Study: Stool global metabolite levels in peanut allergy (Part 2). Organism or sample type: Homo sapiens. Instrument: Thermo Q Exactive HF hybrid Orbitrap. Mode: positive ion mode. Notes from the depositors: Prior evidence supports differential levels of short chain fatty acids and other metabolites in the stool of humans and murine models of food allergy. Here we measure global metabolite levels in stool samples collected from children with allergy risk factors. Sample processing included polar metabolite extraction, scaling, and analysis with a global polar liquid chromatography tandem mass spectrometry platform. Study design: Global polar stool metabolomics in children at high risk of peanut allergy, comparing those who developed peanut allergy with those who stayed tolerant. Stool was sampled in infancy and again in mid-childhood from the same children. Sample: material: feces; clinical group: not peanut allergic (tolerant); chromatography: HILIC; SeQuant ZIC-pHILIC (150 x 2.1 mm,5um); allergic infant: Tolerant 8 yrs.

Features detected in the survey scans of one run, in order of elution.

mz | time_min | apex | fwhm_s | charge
326.1795 | 8.05 | 2.2e5 | 11 | -
241.1182 | 8.05 | 2.2e5 | 11 | -
218.1394 | 8.05 | 2.1e5 | 11 | -
92.1108 | 8.07 | 8.9e5 | 16 | -
231.1712 | 8.07 | 7.0e5 | 26 | -
86.1113 | 8.07 | 5.5e5 | 23 | -
287.1253 | 8.07 | 3.0e5 | 16 | -
332.2047 | 8.07 | 2.8e5 | 8 | -
132.4354 | 8.07 | 2.6e5 | 18 | -
218.1379 | 8.07 | 2.2e5 | 10 | -
209.1294 | 8.07 | 2.2e5 | 9 | -
222.0751 | 8.07 | 1.9e5 | 29 | -
197.1005 | 8.07 | 1.9e5 | 34 | -
344.1806 | 8.07 | 1.3e5 | 14 | -
206.1008 | 8.10 | 7.6e5 | 5 | -
231.1691 | 8.10 | 6.9e5 | 24 | -
409.2103 | 8.10 | 5.9e5 | 12 | -
174.1239 | 8.10 | 5.8e5 | 8 | -
232.1190 | 8.10 | 3.9e5 | 24 | -
319.1383 | 8.10 | 3.4e5 | 8 | -
260.1042 | 8.10 | 3.3e5 | 6 | -
239.1012 | 8.10 | 3.2e5 | 9 | -
258.0984 | 8.10 | 3.1e5 | 12 | -
278.1146 | 8.10 | 2.9e5 | 15 | -
357.1100 | 8.10 | 2.6e5 | 6 | -
215.1383 | 8.10 | 2.5e5 | 16 | -
286.1412 | 8.10 | 2.4e5 | 6 | -
204.1237 | 8.10 | 2.2e5 | 9 | -
407.2010 | 8.10 | 2.0e5 | 9 | -
181.0975 | 8.10 | 1.9e5 | 27 | -
236.1837 | 8.10 | 1.9e5 | 33 | -
345.2474 | 8.10 | 1.9e5 | 16 | -
151.0579 | 8.13 | 8.7e5 | 6 | -
409.2059 | 8.13 | 5.7e5 | 16 | -
86.1117 | 8.13 | 5.2e5 | 23 | -
183.0850 | 8.13 | 3.8e5 | 8 | -
243.0971 | 8.13 | 3.3e5 | 12 | -
188.1033 | 8.13 | 3.1e5 | 13 | -
278.1123 | 8.13 | 3.0e5 | 11 | -
139.0200 | 8.13 | 2.8e5 | 8 | -
144.0657 | 8.13 | 2.5e5 | 6 | -
222.0770 | 8.13 | 2.4e5 | 9 | -
152.0707 | 8.13 | 2.3e5 | 38 | -
237.1236 | 8.13 | 2.1e5 | 11 | -
176.1113 | 8.13 | 1.3e5 | 8 | -
268.1055 | 8.15 | 3.3e5 | 16 | -
288.1067 | 8.15 | 2.5e5 | 11 | -
306.1674 | 8.15 | 2.4e5 | 8 | -
118.0395 | 8.15 | 2.3e5 | 8 | -
118.0661 | 8.15 | 2.2e5 | 15 | -
280.1402 | 8.15 | 2.1e5 | 21 | -
345.2513 | 8.15 | 2.0e5 | 10 | -
418.1379 | 8.15 | 1.9e5 | 8 | -
434.2769 | 8.18 | 7.3e5 | 11 | 1
119.0837 | 8.18 | 5.3e5 | 15 | -
149.6222 | 8.18 | 4.7e5 | 15 | -
117.7820 | 8.18 | 4.3e5 | 14 | -
203.1436 | 8.18 | 4.2e5 | 16 | -
118.3924 | 8.18 | 3.8e5 | 13 | -
140.0477 | 8.18 | 3.7e5 | 11 | -
366.1639 | 8.18 | 3.6e5 | 14 | -
153.0573 | 8.18 | 3.6e5 | 5 | -
262.0908 | 8.18 | 3.5e5 | 18 | -
216.0971 | 8.18 | 3.5e5 | 20 | -
104.0712 | 8.18 | 3.3e5 | 9 | -
189.1243 | 8.18 | 2.6e5 | 9 | -
254.1485 | 8.18 | 2.5e5 | 24 | -
212.1386 | 8.18 | 2.4e5 | 14 | -
231.0963 | 8.18 | 2.2e5 | 19 | -
201.0878 | 8.18 | 2.2e5 | 8 | -
171.1493 | 8.18 | 1.5e5 | 11 | -
306.1639 | 8.18 | 1.5e5 | 16 | -
452.2335 | 8.20 | 6.5e5 | 9 | 1
452.2291 | 8.20 | 6.4e5 | 14 | 1
189.0736 | 8.20 | 5.5e5 | 11 | -
229.1192 | 8.20 | 4.4e5 | 21 | -
150.4967 | 8.20 | 4.1e5 | 12 | -
121.0401 | 8.20 | 4.0e5 | 19 | -
285.1710 | 8.20 | 3.9e5 | 14 | -
115.0757 | 8.20 | 3.6e5 | 14 | -
229.1172 | 8.20 | 3.5e5 | 27 | -
152.1285 | 8.20 | 3.1e5 | 36 | -
268.1025 | 8.20 | 3.1e5 | 22 | -
203.1018 | 8.20 | 3.0e5 | 18 | -
285.1429 | 8.20 | 3.0e5 | 9 | -
158.0683 | 8.20 | 2.9e5 | 15 | -
276.1089 | 8.20 | 2.8e5 | 8 | -
155.0689 | 8.20 | 2.8e5 | 12 | -
87.0269 | 8.20 | 2.4e5 | 9 | -
243.0978 | 8.20 | 2.3e5 | 28 | -
249.1492 | 8.20 | 2.3e5 | 6 | -
175.0718 | 8.20 | 2.2e5 | 9 | -
427.1676 | 8.20 | 2.2e5 | 12 | -
106.0494 | 8.20 | 2.1e5 | 12 | -
234.0885 | 8.20 | 2.0e5 | 14 | -
133.0595 | 8.20 | 1.9e5 | 14 | -
183.0747 | 8.20 | 1.7e5 | 14 | -
212.0907 | 8.20 | 1.4e5 | 8 | -
303.1814 | 8.23 | 8.7e5 | 15 | 1
267.1601 | 8.23 | 4.0e5 | 15 | -
285.1679 | 8.23 | 3.7e5 | 12 | -
118.1329 | 8.23 | 3.2e5 | 11 | -
147.0768 | 8.23 | 3.2e5 | 14 | -
118.0400 | 8.23 | 3.0e5 | 10 | -
258.0958 | 8.23 | 2.8e5 | 24 | -
285.1546 | 8.23 | 2.6e5 | 14 | -
146.0603 | 8.23 | 2.6e5 | 9 | -
218.1129 | 8.23 | 2.5e5 | 21 | -
118.0720 | 8.23 | 2.0e5 | 23 | -
118.3912 | 8.23 | 1.9e5 | 15 | -
221.1530 | 8.23 | 1.9e5 | 13 | -
117.7832 | 8.23 | 1.9e5 | 12 | -
117.8060 | 8.23 | 1.6e5 | 11 | -
118.1041 | 8.23 | 1.4e5 | 15 | -
148.0430 | 8.26 | 8.0e5 | 12 | -
151.0556 | 8.26 | 5.9e5 | 17 | -
295.1271 | 8.26 | 3.3e5 | 24 | -
254.1513 | 8.26 | 3.2e5 | 12 | -
100.0763 | 8.26 | 2.9e5 | 15 | -
366.1673 | 8.26 | 2.8e5 | 18 | -
150.0765 | 8.26 | 2.6e5 | 17 | -
300.3445 | 8.26 | 2.4e5 | 10 | -
289.0841 | 8.26 | 2.4e5 | 18 | -
202.1069 | 8.26 | 2.2e5 | 15 | -
228.0967 | 8.26 | 2.1e5 | 11 | -
300.1425 | 8.26 | 1.9e5 | 16 | -
231.0987 | 8.26 | 1.7e5 | 21 | -
93.0454 | 8.26 | 1.7e5 | 13 | -
271.1301 | 8.26 | 1.6e5 | 9 | -
300.1544 | 8.26 | 1.6e5 | 20 | -
150.0331 | 8.26 | 1.4e5 | 10 | -
213.0876 | 8.28 | 8.7e5 | 21 | 1
244.1304 | 8.28 | 4.4e5 | 15 | -
139.0207 | 8.28 | 4.3e5 | 12 | -
150.0392 | 8.28 | 4.0e5 | 9 | -
138.0488 | 8.28 | 3.9e5 | 14 | -
301.1376 | 8.28 | 3.8e5 | 24 | -
272.1253 | 8.28 | 3.3e5 | 34 | -
218.1148 | 8.28 | 2.9e5 | 10 | -
149.9926 | 8.28 | 2.7e5 | 11 | -
150.0791 | 8.28 | 2.5e5 | 11 | -
159.1170 | 8.28 | 2.3e5 | 12 | -
234.0862 | 8.28 | 2.3e5 | 17 | -
118.1009 | 8.28 | 2.3e5 | 15 | -
210.0796 | 8.28 | 2.1e5 | 7 | -
188.1039 | 8.28 | 2.1e5 | 15 | -
191.0493 | 8.28 | 2.1e5 | 10 | -
409.1864 | 8.28 | 2.0e5 | 7 | -
150.4951 | 8.28 | 1.9e5 | 17 | -
214.0903 | 8.28 | 1.9e5 | 7 | -
149.6565 | 8.28 | 1.8e5 | 14 | -
248.1482 | 8.28 | 1.8e5 | 6 | -
267.0989 | 8.28 | 1.8e5 | 8 | -
227.0792 | 8.28 | 1.7e5 | 14 | -
261.1335 | 8.28 | 1.6e5 | 17 | -
77.9455 | 8.28 | 1.5e5 | 15 | -
213.0861 | 8.31 | 8.6e5 | 17 | 1
222.1326 | 8.31 | 7.7e5 | 19 | -
166.0868 | 8.31 | 6.8e5 | 40 | -
267.1580 | 8.31 | 3.9e5 | 19 | -
268.1276 | 8.31 | 3.8e5 | 11 | -
301.1407 | 8.31 | 3.8e5 | 25 | -
131.0901 | 8.31 | 3.4e5 | 9 | -
197.0921 | 8.31 | 3.1e5 | 13 | -
213.1228 | 8.31 | 3.0e5 | 20 | -
268.1304 | 8.31 | 2.9e5 | 16 | -
359.2384 | 8.31 | 2.8e5 | 25 | -
236.1141 | 8.31 | 2.4e5 | 43 | -
204.1237 | 8.31 | 2.0e5 | 34 | -
228.0990 | 8.31 | 2.0e5 | 12 | -
236.1115 | 8.31 | 1.9e5 | 10 | -
346.1965 | 8.31 | 1.9e5 | 12 | -
275.0728 | 8.31 | 1.7e5 | 12 | -
331.0980 | 8.31 | 1.6e5 | 12 | -
295.1640 | 8.31 | 1.5e5 | 16 | -
290.1416 | 8.31 | 1.5e5 | 25 | -
211.1080 | 8.31 | 1.5e5 | 41 | -
146.9804 | 8.31 | 1.4e5 | 10 | -
283.0918 | 8.31 | 1.4e5 | 16 | -
304.1821 | 8.31 | 1.4e5 | 17 | -
88.0613 | 8.31 | 1.4e5 | 14 | -
133.0039 | 8.31 | 1.3e5 | 17 | -
255.0985 | 8.33 | 9.0e5 | 16 | 1
159.0768 | 8.33 | 8.6e5 | 15 | -
114.0555 | 8.33 | 6.5e5 | 10 | -
244.1278 | 8.33 | 4.7e5 | 18 | -
273.1431 | 8.33 | 4.3e5 | 10 | -
171.1132 | 8.33 | 3.4e5 | 7 | -
262.0933 | 8.33 | 3.2e5 | 12 | -
196.0602 | 8.33 | 3.1e5 | 24 | -
234.1345 | 8.33 | 3.0e5 | 22 | -
176.1283 | 8.33 | 2.9e5 | 10 | -
146.0605 | 8.33 | 2.9e5 | 6 | -
291.1531 | 8.33 | 2.9e5 | 10 | -
159.0920 | 8.33 | 2.7e5 | 10 | -
139.0806 | 8.33 | 2.6e5 | 7 | -
248.1116 | 8.33 | 2.4e5 | 34 | -
289.0867 | 8.33 | 2.3e5 | 13 | -
144.0773 | 8.33 | 2.3e5 | 19 | -
191.0481 | 8.33 | 2.2e5 | 17 | -
